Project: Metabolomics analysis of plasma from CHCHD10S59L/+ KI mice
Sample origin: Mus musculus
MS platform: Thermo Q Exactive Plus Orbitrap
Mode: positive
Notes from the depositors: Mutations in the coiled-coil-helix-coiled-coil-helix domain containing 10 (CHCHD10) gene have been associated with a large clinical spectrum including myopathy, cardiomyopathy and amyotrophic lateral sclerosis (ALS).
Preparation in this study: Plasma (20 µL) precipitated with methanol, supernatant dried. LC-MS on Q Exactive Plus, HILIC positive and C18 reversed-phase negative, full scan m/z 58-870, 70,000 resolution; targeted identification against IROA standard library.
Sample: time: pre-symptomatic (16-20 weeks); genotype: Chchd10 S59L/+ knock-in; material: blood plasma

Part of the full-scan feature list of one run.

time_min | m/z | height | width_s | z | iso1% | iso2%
5.57 | 154.061 | 5.2e5 | 6 | - | - | -
5.57 | 173.093 | 1.0e6 | 2 | 1 | 6 | -
5.57 | 305.135 | 6.8e5 | 2 | - | - | -
5.57 | 189.087 | 6.1e5 | 3 | - | - | -
5.57 | 375.211 | 4.6e5 | 2 | 1 | 32 | -
5.57 | 296.259 | 4.4e5 | 2 | 1 | 18 | -
5.57 | 223.989 | 4.1e5 | 4 | - | - | -
5.58 | 325.250 | 1.8e6 | 1 | 1 | 16 | -
5.58 | 104.108 | 1.4e6 | 1 | - | - | -
5.58 | 144.983 | 1.3e6 | 3 | - | - | -
5.58 | 188.129 | 1.0e6 | 1 | - | - | -
5.58 | 192.160 | 7.7e5 | 6 | 1 | 10 | -
5.58 | 160.108 | 7.2e5 | 6 | 1 | 8 | -
5.58 | 112.076 | 6.2e5 | 21 | - | - | -
5.58 | 146.981 | 6.1e5 | 3 | - | - | -
5.58 | 171.077 | 6.0e5 | 2 | - | - | -
5.58 | 233.187 | 5.6e5 | 2 | - | - | -
5.58 | 142.123 | 5.0e5 | 1 | - | - | -
5.58 | 124.113 | 3.8e5 | 1 | - | - | -
5.58 | 300.193 | 3.7e5 | 12 | - | - | -
5.59 | 494.813 | 6.8e5 | 4 | 1 | 15 | -
5.59 | 471.797 | 5.6e5 | 2 | 1 | 11 | -
5.59 | 527.851 | 4.3e5 | 3 | 1 | 41 | -
5.59 | 504.835 | 3.8e5 | 4 | - | - | -
5.59 | 470.813 | 3.7e5 | 2 | - | - | -
5.59 | 321.218 | 1.2e6 | 7 | 1 | 20 | -
5.59 | 344.281 | 5.6e5 | 6 | - | - | -
5.62 | 86.097 | 6.4e5 | 8 | - | - | -
5.67 | 364.123 | 1.3e6 | 3 | 1 | 12 | -
5.67 | 305.135 | 9.2e5 | 3 | 1 | 13 | -
5.67 | 319.151 | 6.4e5 | 3 | 1 | 16 | -
5.67 | 180.087 | 5.2e5 | 6 | - | - | -
5.67 | 467.189 | 4.6e5 | 3 | 1 | 19 | -
5.67 | 323.146 | 3.7e5 | 3 | 1 | 13 | -
5.68 | 173.093 | 5.7e5 | 6 | - | - | -
5.69 | 170.118 | 9.7e5 | 3 | - | - | -
5.69 | 325.250 | 4.2e5 | 3 | - | - | -
5.71 | 315.229 | 1.0e6 | 8 | - | - | -
5.73 | 112.076 | 5.2e5 | 1 | - | - | -
5.75 | 234.124 | 5.2e5 | 5 | 1 | 12 | -
5.75 | 215.176 | 8.8e5 | 5 | 1 | 15 | -
5.76 | 174.124 | 6.5e5 | 5 | - | - | -
5.77 | 559.333 | 4.4e5 | 4 | 1 | 41 | -
5.77 | 319.151 | 6.7e5 | 1 | - | - | -
5.77 | 305.135 | 6.6e5 | 2 | 1 | 15 | -
5.77 | 467.189 | 5.6e5 | 1 | 1 | 20 | -
5.77 | 189.087 | 4.1e5 | 2 | - | - | -
5.77 | 323.146 | 4.0e5 | 1 | - | - | -
5.77 | 335.146 | 3.7e5 | 1 | - | - | -
5.79 | 287.234 | 1.6e6 | 5 | 1 | 16 | -
5.80 | 363.229 | 8.3e5 | 5 | - | - | -
5.80 | 116.108 | 4.9e5 | 7 | 1 | 10 | -
5.80 | 170.118 | 1.3e6 | 1 | 1 | 10 | -
5.80 | 188.129 | 5.3e5 | 1 | - | - | -
5.80 | 325.250 | 4.6e5 | 1 | 1 | 20 | -
5.82 | 112.076 | 6.3e5 | 14 | - | - | -
5.82 | 272.136 | 4.2e5 | 6 | - | - | -
5.82 | 335.197 | 9.7e5 | 4 | 1 | 18 | -
5.85 | 226.144 | 2.2e6 | 14 | - | - | -
5.85 | 106.087 | 1.9e6 | 140 | - | - | -
5.85 | 191.107 | 1.5e6 | 10 | - | - | -
5.85 | 608.387 | 4.8e5 | 4 | 1 | 28 | -
5.85 | 243.171 | 4.6e5 | 8 | - | - | -
5.85 | 345.276 | 4.0e5 | 4 | 1 | 16 | -
5.87 | 72.082 | 9.3e5 | 53 | - | - | -
5.88 | 337.213 | 9.7e5 | 3 | - | - | -
5.88 | 117.058 | 4.8e5 | 2 | - | - | -
5.88 | 142.065 | 3.9e5 | 2 | - | - | -
5.88 | 147.064 | 9.3e5 | 4 | - | - | -
5.88 | 61.041 | 9.0e5 | 4 | - | - | -
5.88 | 143.073 | 5.7e5 | 2 | - | - | -
5.88 | 467.189 | 4.0e5 | 2 | - | - | -
5.89 | 305.135 | 6.3e5 | 4 | 1 | 13 | -
5.89 | 115.055 | 4.8e5 | 4 | - | - | -
5.89 | 243.054 | 7.0e5 | 4 | 1 | 8 | -
5.89 | 409.188 | 4.7e5 | 2 | 1 | 23 | -
5.89 | 339.141 | 4.0e5 | 4 | - | - | -
5.89 | 366.276 | 3.9e5 | 3 | 1 | 18 | -
5.89 | 132.081 | 2.1e6 | 4 | 1 | 10 | -
5.89 | 117.058 | 6.5e5 | 1 | - | - | -
5.89 | 143.073 | 5.9e5 | 2 | - | - | -
5.89 | 160.076 | 4.7e5 | 4 | - | - | -
5.89 | 237.087 | 4.1e5 | 5 | 1 | 25 | -
5.90 | 170.118 | 1.8e6 | 2 | 1 | 8 | -
5.90 | 170.060 | 1.6e6 | 4 | - | - | -
5.90 | 325.249 | 7.7e5 | 3 | - | - | -
5.90 | 173.093 | 7.6e5 | 3 | 1 | 13 | -
5.90 | 330.203 | 6.6e5 | 2 | 1 | 19 | -
5.90 | 171.077 | 6.5e5 | 3 | - | - | -
5.90 | 189.087 | 6.3e5 | 4 | 1 | 14 | -
5.90 | 104.108 | 4.9e5 | 3 | - | - | -
5.90 | 182.986 | 4.0e5 | 3 | - | - | -
5.90 | 130.066 | 1.1e6 | 5 | - | - | -
5.90 | 158.118 | 5.3e5 | 6 | - | - | -
5.90 | 153.066 | 4.7e5 | 3 | - | - | -
5.90 | 142.065 | 4.6e5 | 2 | - | - | -
5.90 | 223.989 | 4.5e5 | 4 | - | - | -
5.91 | 329.244 | 1.2e6 | 2 | 1 | 21 | -
5.91 | 192.066 | 9.4e5 | 3 | 1 | 18 | -
5.91 | 117.058 | 5.6e5 | 1 | - | - | -
5.91 | 209.118 | 4.7e5 | 10 | - | - | -
5.91 | 494.813 | 4.5e5 | 2 | - | - | -
5.91 | 136.076 | 4.2e5 | 4 | - | - | -
5.91 | 209.093 | 2.1e6 | 3 | 1 | 12 | -
5.91 | 166.087 | 9.8e5 | 20 | - | - | -
5.91 | 120.081 | 8.9e5 | 15 | - | - | -
5.91 | 86.061 | 6.4e5 | 58 | - | - | -
5.92 | 323.234 | 5.5e5 | 3 | 1 | 25 | -
5.92 | 319.112 | 6.0e5 | 2 | 1 | 22 | -
5.92 | 231.075 | 3.8e5 | 2 | - | - | -
5.93 | 149.101 | 8.0e5 | 134 | - | - | -
5.94 | 230.125 | 8.0e5 | 2 | 1 | 9 | -
5.94 | 249.062 | 2.5e6 | 3 | 1 | 12 | -
5.94 | 74.097 | 1.4e6 | 6 | - | - | -
5.94 | 114.067 | 7.7e5 | 3 | - | - | -
5.94 | 316.249 | 6.7e5 | 4 | 1 | 19 | -
5.94 | 194.118 | 3.8e5 | 6 | - | - | -
5.94 | 132.102 | 2.4e6 | 213 | - | - | -
5.95 | 61.041 | 8.2e5 | 3 | - | - | -
5.95 | 289.101 | 5.8e5 | 3 | 1 | 18 | -
5.95 | 385.037 | 4.3e5 | 3 | 1 | 14 | -
5.97 | 319.151 | 2.1e6 | 2 | 1 | 14 | -
5.97 | 72.082 | 1.5e6 | 6 | 1 | 5 | -
5.97 | 116.108 | 4.2e5 | 4 | - | - | -
5.98 | 173.079 | 4.7e5 | 6 | - | - | -
5.98 | 217.105 | 4.0e5 | 5 | - | - | -
5.99 | 132.102 | 1.6e6 | 3 | - | - | -
5.99 | 86.061 | 5.0e5 | 1 | - | - | -
6.00 | 174.124 | 9.5e5 | 4 | - | - | -
6.01 | 102.092 | 6.1e5 | 9 | - | - | -
6.04 | 199.991 | 3.7e5 | 11 | - | - | -
6.05 | 703.368 | 4.8e5 | 9 | - | - | -
6.05 | 90.986 | 6.4e5 | 4 | - | - | -
6.05 | 158.986 | 4.4e5 | 3 | - | - | -
6.06 | 160.969 | 8.4e5 | 10 | - | - | -
6.06 | 92.982 | 5.7e5 | 11 | - | - | -
6.06 | 432.919 | 1.9e6 | 10 | - | - | -
6.06 | 135.003 | 4.2e5 | 11 | - | - | -
6.07 | 128.071 | 1.2e6 | 5 | - | - | -
6.07 | 156.063 | 5.2e5 | 9 | - | - | -
6.08 | 184.058 | 3.9e5 | 10 | - | - | -
6.08 | 771.356 | 1.3e6 | 6 | - | - | -
6.08 | 668.872 | 9.9e5 | 8 | - | - | -
6.08 | 839.344 | 5.2e5 | 5 | - | - | -
6.09 | 170.079 | 1.7e6 | 11 | - | - | -
6.09 | 91.981 | 1.3e6 | 10 | - | - | -
6.10 | 159.968 | 2.2e6 | 10 | - | - | -
6.10 | 295.943 | 6.9e5 | 9 | - | - | -
6.11 | 737.362 | 8.4e5 | 9 | 2 | 50 | -
6.11 | 805.850 | 6.9e5 | 8 | - | - | -
6.11 | 805.350 | 1.4e6 | 9 | - | - | -
6.11 | 158.986 | 4.9e5 | 4 | - | - | -
6.11 | 201.093 | 3.8e5 | 12 | - | - | -
6.12 | 132.004 | 1.4e6 | 12 | - | - | -
6.12 | 227.042 | 5.5e5 | 4 | - | - | -
6.13 | 624.849 | 9.4e5 | 9 | - | - | -
6.13 | 202.069 | 9.2e5 | 14 | - | - | -
6.14 | 90.986 | 6.3e5 | 4 | - | - | -
6.14 | 420.886 | 1.8e6 | 8 | - | - | -
6.14 | 352.899 | 1.3e6 | 7 | - | - | -
6.14 | 556.861 | 1.0e6 | 8 | 1 | 13 | 33
6.14 | 692.837 | 9.1e5 | 6 | 1 | 14 | -
6.14 | 354.896 | 5.0e5 | 7 | - | - | -
6.14 | 211.070 | 1.3e6 | 8 | 1 | 9 | -
6.14 | 488.874 | 1.3e6 | 9 | - | - | -
6.14 | 230.064 | 1.2e6 | 8 | - | - | -
6.15 | 500.907 | 1.3e6 | 10 | - | - | -
6.15 | 327.117 | 8.8e5 | 10 | - | - | -
6.17 | 760.825 | 6.8e5 | 8 | - | - | -
6.17 | 82.946 | 6.3e5 | 10 | - | - | -
6.17 | 226.860 | 3.9e5 | 3 | - | - | -
6.17 | 365.107 | 6.1e5 | 4 | - | - | -
6.17 | 490.871 | 4.4e5 | 7 | - | - | -
6.18 | 218.920 | 1.3e6 | 8 | - | - | -
6.18 | 422.883 | 5.8e5 | 7 | - | - | -
6.18 | 347.232 | 5.4e5 | 3 | 1 | 20 | -
6.18 | 74.097 | 5.1e5 | 3 | - | - | -
6.18 | 342.141 | 3.7e5 | 3 | - | - | -
6.19 | 379.122 | 5.1e5 | 2 | - | - | -
6.20 | 80.949 | 2.0e6 | 9 | - | - | -
6.20 | 118.066 | 5.6e5 | 2 | - | - | -
6.20 | 332.040 | 1.0e6 | 3 | 1 | 11 | -
6.20 | 74.097 | 7.3e5 | 2 | - | - | -
6.20 | 72.082 | 5.8e5 | 1 | - | - | -
6.20 | 86.061 | 5.4e5 | 3 | - | - | -
6.20 | 400.027 | 5.2e5 | 4 | 1 | 15 | -
6.21 | 310.058 | 8.4e5 | 4 | 1 | 15 | -
6.21 | 61.041 | 8.0e5 | 2 | - | - | -
6.21 | 617.977 | 6.5e5 | 7 | - | - | -
6.21 | 288.075 | 4.0e5 | 4 | - | - | -
6.21 | 310.020 | 9.1e5 | 2 | - | - | -
6.21 | 112.076 | 5.2e5 | 5 | - | - | -
6.21 | 378.008 | 4.2e5 | 2 | - | - | -
6.22 | 266.056 | 1.0e6 | 3 | - | - | -
6.22 | 288.038 | 8.3e5 | 2 | 1 | 8 | -
6.22 | 123.056 | 1.2e6 | 3 | - | - | -
6.22 | 414.014 | 1.1e6 | 6 | - | - | -
6.22 | 270.065 | 9.3e5 | 3 | - | - | -
6.23 | 118.066 | 7.4e5 | 2 | - | - | -
6.23 | 482.001 | 1.2e6 | 7 | 1 | 17 | -
6.23 | 685.965 | 5.3e5 | 7 | - | - | -
6.23 | 278.038 | 1.1e6 | 6 | 1 | 10 | -
6.23 | 549.989 | 9.7e5 | 7 | 1 | 20 | -
6.23 | 281.905 | 4.7e5 | 7 | - | - | -
6.23 | 753.953 | 3.9e5 | 6 | - | - | -
6.24 | 288.218 | 1.2e6 | 3 | 1 | 21 | -
6.25 | 149.060 | 6.4e5 | 7 | - | - | -
6.25 | 61.041 | 8.6e5 | 3 | - | - | -
6.25 | 72.082 | 7.1e5 | 3 | - | - | -
6.25 | 465.100 | 5.2e5 | 4 | 1 | 25 | -
6.25 | 131.050 | 4.0e5 | 6 | 1 | 14 | -
6.26 | 118.066 | 8.3e5 | 2 | - | - | -
6.26 | 397.112 | 3.8e5 | 5 | 1 | 23 | -
6.29 | 248.126 | 1.7e6 | 13 | - | - | -
6.29 | 86.061 | 5.7e5 | 2 | - | - | -
6.30 | 136.112 | 6.0e5 | 7 | 1 | 14 | -
6.31 | 267.117 | 8.5e5 | 3 | - | - | -
6.31 | 167.093 | 1.5e6 | 4 | 1 | 8 | -
6.32 | 114.092 | 4.8e5 | 2 | - | - | -
6.32 | 289.101 | 7.9e5 | 2 | 1 | 17 | -
6.32 | 274.202 | 9.2e5 | 3 | 1 | 16 | -
6.33 | 252.075 | 3.8e5 | 3 | - | - | -
6.33 | 136.112 | 6.4e5 | 10 | - | - | -
6.33 | 150.128 | 4.8e5 | 17 | - | - | -
6.34 | 317.184 | 5.3e5 | 2 | 1 | 25 | -
6.34 | 295.202 | 4.0e5 | 2 | 1 | 18 | -
6.34 | 222.149 | 4.2e5 | 2 | 1 | 20 | -
6.35 | 181.109 | 9.5e5 | 2 | 1 | 8 | -
6.35 | 158.118 | 7.4e5 | 3 | 1 | 11 | -
6.35 | 124.087 | 4.6e5 | 20 | - | - | -
6.35 | 282.230 | 4.5e5 | 2 | 1 | 20 | -
6.36 | 61.041 | 9.1e5 | 6 | - | - | -
6.36 | 113.071 | 7.4e5 | 2 | - | - | -
6.36 | 217.105 | 3.7e5 | 19 | - | - | -
6.36 | 171.150 | 4.1e5 | 33 | - | - | -
6.36 | 102.092 | 2.6e6 | 2 | 1 | 6 | -
6.36 | 60.045 | 5.4e5 | 32 | - | - | -
6.36 | 74.061 | 5.4e5 | 28 | - | - | -
6.37 | 130.123 | 4.5e5 | 2 | - | - | -
6.37 | 282.280 | 3.8e5 | 7 | 1 | 24 | -
6.38 | 173.079 | 5.2e5 | 15 | - | - | -
6.38 | 234.111 | 4.4e5 | 10 | - | - | -
6.39 | 140.071 | 7.8e5 | 4 | - | - | -
6.39 | 223.142 | 1.3e6 | 5 | 1 | 13 | -
6.39 | 176.129 | 6.2e5 | 3 | 1 | 8 | -
6.43 | 59.061 | 3.9e5 | 13 | - | - | -
6.43 | 211.069 | 2.0e6 | 4 | 1 | 8 | -
6.43 | 319.151 | 1.9e6 | 4 | 1 | 13 | 3
6.43 | 230.064 | 1.3e6 | 4 | 1 | 7 | -
6.43 | 104.108 | 5.1e5 | 4 | - | - | -
6.43 | 173.093 | 4.4e5 | 3 | 1 | 8 | -
6.44 | 347.232 | 5.6e5 | 3 | 1 | 18 | -
6.46 | 86.061 | 5.9e5 | 7 | - | - | -
6.46 | 301.213 | 5.7e5 | 5 | 1 | 18 | -
6.48 | 497.348 | 1.2e6 | 3 | 1 | 26 | 4
6.50 | 475.366 | 1.4e6 | 4 | 1 | 30 | 5
6.50 | 150.078 | 4.6e5 | 4 | - | - | -
6.51 | 86.061 | 6.4e5 | 9 | - | - | -
6.51 | 246.207 | 5.9e5 | 4 | 1 | 18 | -
6.52 | 329.143 | 9.8e5 | 6 | - | - | -
6.53 | 427.391 | 4.1e5 | 3 | 1 | 25 | -
6.53 | 83.061 | 1.5e6 | 25 | - | - | -
6.54 | 244.054 | 4.7e5 | 7 | - | - | -
6.54 | 397.131 | 9.1e5 | 6 | - | - | -
6.54 | 465.119 | 3.7e5 | 6 | - | - | -
6.55 | 80.949 | 1.6e6 | 3 | - | - | -
6.55 | 210.111 | 7.4e5 | 2 | 1 | 9 | -
6.55 | 82.946 | 5.5e5 | 3 | - | - | -
6.55 | 347.231 | 5.0e5 | 2 | 1 | 20 | -
6.55 | 327.117 | 4.6e5 | 5 | - | - | -
6.56 | 314.281 | 3.7e5 | 4 | - | - | -
6.57 | 86.089 | 3.9e5 | 4 | - | - | -
6.58 | 61.041 | 8.1e5 | 10 | - | - | -
6.58 | 273.218 | 4.9e5 | 3 | - | - | -
6.59 | 185.165 | 1.6e6 | 3 | 1 | 11 | -
6.61 | 120.081 | 5.5e5 | 9 | - | - | -
6.61 | 579.429 | 3.7e5 | 4 | 1 | 43 | -
6.62 | 246.207 | 1.4e6 | 3 | 1 | 15 | -
6.63 | 364.122 | 2.1e6 | 3 | 1 | 13 | -
6.63 | 342.140 | 5.7e5 | 2 | - | - | -
6.63 | 319.151 | 1.2e6 | 2 | 1 | 17 | -
6.63 | 83.061 | 1.1e6 | 12 | - | - | -
6.63 | 114.067 | 5.9e5 | 29 | - | - | -
6.65 | 118.066 | 4.2e5 | 3 | - | - | -
6.66 | 116.108 | 2.3e6 | 4 | 1 | 7 | -
6.66 | 128.071 | 1.7e6 | 59 | - | - | -
6.66 | 112.076 | 5.6e5 | 24 | 1 | 6 | -
6.66 | 338.245 | 1.3e6 | 6 | - | - | -
6.66 | 158.964 | 5.9e5 | 2 | - | - | -
6.67 | 211.069 | 2.2e6 | 4 | 1 | 9 | -
6.67 | 172.095 | 1.3e6 | 5 | 1 | 7 | -
6.67 | 347.232 | 1.0e6 | 1 | 1 | 21 | -
6.67 | 360.227 | 7.4e5 | 5 | - | - | -
6.67 | 210.111 | 7.4e5 | 1 | - | - | -
6.67 | 104.108 | 7.3e5 | 3 | - | - | -
6.67 | 114.067 | 5.9e5 | 5 | - | - | -
6.67 | 170.118 | 5.9e5 | 3 | 1 | 13 | -
6.67 | 173.093 | 5.4e5 | 2 | - | - | -
6.67 | 352.185 | 4.6e5 | 1 | - | - | -
6.67 | 325.250 | 3.8e5 | 1 | - | - | -
6.67 | 200.090 | 1.3e6 | 6 | - | - | -
6.67 | 74.097 | 1.3e6 | 31 | - | - | -
6.67 | 118.066 | 6.6e5 | 5 | - | - | -
6.68 | 421.341 | 8.6e5 | 3 | 1 | 25 | -
6.68 | 399.360 | 3.8e5 | 4 | 1 | 31 | -
6.68 | 249.160 | 4.5e5 | 4 | 1 | 16 | -
6.69 | 362.021 | 1.0e6 | 6 | - | - | -
6.69 | 497.090 | 4.2e5 | 4 | 1 | 27 | -
6.69 | 429.102 | 4.0e5 | 4 | 1 | 21 | -
6.69 | 147.044 | 1.4e6 | 6 | 1 | 14 | -
6.69 | 72.082 | 9.3e5 | 11 | - | - | -
6.70 | 119.050 | 2.3e6 | 6 | 1 | 9 | -
6.70 | 88.076 | 1.5e6 | 35 | - | - | -
6.70 | 86.061 | 6.2e5 | 6 | - | - | -
6.70 | 95.050 | 6.5e5 | 6 | - | - | -
6.71 | 74.061 | 4.2e5 | 7 | - | - | -
6.72 | 242.020 | 2.1e6 | 2 | 1 | 12 | 7
6.72 | 526.294 | 8.7e5 | 3 | 1 | 33 | -
6.72 | 264.100 | 3.7e5 | 3 | - | - | -
6.72 | 192.040 | 8.3e5 | 2 | 1 | 8 | 8
6.72 | 376.201 | 5.1e5 | 3 | 1 | 22 | -
6.72 | 69.071 | 3.9e5 | 5 | - | - | -
6.73 | 61.041 | 6.2e5 | 2 | - | - | -
6.73 | 258.900 | 4.7e5 | 3 | - | - | -
6.73 | 409.943 | 4.0e5 | 2 | - | - | -
6.74 | 425.917 | 6.7e5 | 2 | 1 | 11 | 28
6.74 | 123.928 | 3.9e5 | 1 | - | - | -
6.76 | 123.928 | 9.3e5 | 1 | - | - | -
6.77 | 112.896 | 2.4e6 | 3 | - | - | -
6.77 | 126.921 | 6.3e5 | 7 | - | - | -
6.78 | 630.691 | 7.8e5 | 6 | - | - | -
6.78 | 124.929 | 5.7e5 | 6 | - | - | -
6.78 | 461.773 | 4.4e5 | 6 | - | - | -
6.78 | 627.698 | 4.0e5 | 6 | - | - | -
6.79 | 188.069 | 6.3e5 | 9 | - | - | -
6.79 | 442.797 | 2.1e6 | 10 | - | - | -
6.79 | 358.836 | 1.2e6 | 10 | 1 | 6 | 27
6.79 | 694.683 | 7.0e5 | 8 | - | - | -
6.79 | 778.645 | 6.6e5 | 6 | - | - | -
6.79 | 546.729 | 2.2e6 | 6 | - | - | -
6.79 | 712.655 | 2.2e6 | 6 | 1 | 12 | 29
6.79 | 796.617 | 2.0e6 | 6 | 1 | 15 | 35
6.79 | 294.844 | 2.0e6 | 7 | 1 | 5 | -
6.79 | 376.808 | 1.8e6 | 7 | 1 | 6 | -
6.79 | 462.767 | 1.3e6 | 6 | 1 | 9 | 11
6.79 | 210.883 | 1.1e6 | 7 | - | - | -
6.79 | 696.681 | 5.3e5 | 4 | - | - | -
6.80 | 711.660 | 4.2e5 | 5 | - | - | -
6.80 | 526.759 | 2.4e6 | 9 | 1 | 9 | 42
6.80 | 280.819 | 1.3e6 | 2 | - | - | -
6.80 | 610.721 | 1.1e6 | 7 | - | - | -
6.80 | 216.064 | 8.7e5 | 8 | - | - | -
6.80 | 444.795 | 7.5e5 | 10 | - | - | -
6.80 | 612.719 | 5.6e5 | 9 | - | - | -
6.80 | 313.853 | 4.5e5 | 1 | - | - | -
6.80 | 448.742 | 4.1e5 | 4 | - | - | -
6.80 | 780.643 | 3.8e5 | 9 | - | - | -
6.81 | 190.912 | 1.8e6 | 11 | - | - | -
6.81 | 114.893 | 1.1e6 | 2 | - | - | -
6.81 | 282.817 | 7.1e5 | 2 | - | - | -
6.81 | 532.704 | 6.8e5 | 2 | - | - | -
6.81 | 510.785 | 6.3e5 | 2 | - | - | -
6.81 | 264.845 | 5.7e5 | 1 | - | - | -
6.81 | 534.702 | 5.2e5 | 4 | - | - | -
6.81 | 79.991 | 5.0e5 | 5 | - | - | -
6.81 | 363.206 | 4.4e5 | 1 | - | - | -
6.81 | 450.740 | 3.9e5 | 2 | - | - | -
6.81 | 516.730 | 3.8e5 | 1 | - | - | -
6.82 | 123.928 | 1.2e6 | 2 | - | - | -
6.83 | 150.059 | 3.8e5 | 2 | - | - | -
6.85 | 79.991 | 3.9e5 | 4 | - | - | -
6.86 | 150.059 | 1.9e6 | 1 | - | - | -
6.86 | 123.928 | 8.1e5 | 3 | - | - | -
6.86 | 832.589 | 2.5e6 | 4 | - | - | -
6.86 | 804.532 | 4.1e5 | 4 | 1 | 62 | 14
6.86 | 74.061 | 3.8e5 | 3 | - | - | -
6.87 | 83.061 | 1.1e6 | 9 | 1 | 6 | -
6.87 | 58.066 | 4.4e5 | 1 | - | - | -
6.88 | 114.893 | 7.6e5 | 2 | - | - | -
6.88 | 264.845 | 4.1e5 | 1 | - | - | -
6.88 | 833.593 | 1.5e6 | 4 | - | - | -
6.88 | 820.624 | 4.5e5 | 5 | - | - | -
6.88 | 818.609 | 3.7e5 | 4 | 1 | 50 | -
6.88 | 58.066 | 7.5e5 | 1 | - | - | -
6.89 | 766.578 | 6.3e5 | 4 | - | - | -
6.89 | 824.619 | 3.7e5 | 4 | 1 | 58 | -
6.90 | 86.097 | 1.3e6 | 5 | - | - | -
6.90 | 830.574 | 9.2e5 | 3 | 1 | 46 | -
6.90 | 409.284 | 6.5e5 | 4 | - | - | -
6.90 | 61.041 | 6.2e5 | 2 | - | - | -
6.90 | 58.066 | 1.2e6 | 1 | - | - | -
6.90 | 371.328 | 3.8e5 | 4 | 1 | 27 | -
6.91 | 376.201 | 9.4e5 | 5 | 1 | 18 | -
6.92 | 820.587 | 8.4e5 | 4 | 1 | 57 | 28
6.92 | 61.041 | 6.5e5 | 2 | - | - | -
6.92 | 125.000 | 5.3e5 | 3 | - | - | -
6.92 | 309.932 | 4.7e5 | 5 | - | - | -
6.92 | 338.245 | 1.1e6 | 5 | 1 | 19 | -
6.92 | 393.894 | 6.4e5 | 5 | - | - | -
6.92 | 58.066 | 1.2e6 | 2 | - | - | -
